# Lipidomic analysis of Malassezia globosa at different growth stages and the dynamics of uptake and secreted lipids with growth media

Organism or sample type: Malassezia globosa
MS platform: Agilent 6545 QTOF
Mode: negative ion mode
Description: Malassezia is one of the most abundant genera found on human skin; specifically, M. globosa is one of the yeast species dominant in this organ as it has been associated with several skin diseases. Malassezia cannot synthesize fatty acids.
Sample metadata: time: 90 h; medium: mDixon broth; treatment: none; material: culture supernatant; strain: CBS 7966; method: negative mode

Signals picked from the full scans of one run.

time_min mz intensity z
11.99 559.330 1.4e3 -
12.00 529.322 1.2e3 -
12.00 245.030 1.1e3 -
12.00 217.035 1.1e3 -
12.01 558.332 1.3e3 -
12.02 109.041 1.2e3 -
12.03 579.502 1.8e3 1
12.04 218.014 1.1e3 -
12.07 517.322 1.2e3 -
12.07 501.309 9.6e2 -
12.07 219.049 1.1e3 -
12.08 132.013 1.8e3 -
12.08 335.013 1.0e3 -
12.10 459.315 9.5e2 -
12.11 172.830 1.2e3 -
12.11 1020.223 1.1e3 -
12.11 221.008 9.8e2 -
12.12 513.329 1.6e3 -
12.13 112.007 1.2e3 -
12.13 239.060 1.1e3 -
12.13 313.079 1.0e3 -
12.14 119.025 1.1e3 -
12.15 1019.224 9.7e2 -
12.16 417.323 1.4e3 -
12.17 234.026 1.7e3 -
12.18 132.868 2.2e3 -
12.18 247.025 1.3e3 -
12.20 102.005 1.2e3 -
12.22 159.021 1.1e3 -
12.23 262.039 1.1e3 -
12.25 462.314 9.5e2 -
12.25 123.902 1.5e3 -
12.25 339.328 1.2e3 -
12.27 221.025 1.4e3 -
12.27 231.013 9.5e2 -
12.27 104.997 2.1e3 -
12.28 159.021 1.1e3 -
12.28 159.027 9.6e2 -
12.29 191.016 1.7e3 -
12.30 284.269 1.3e3 -
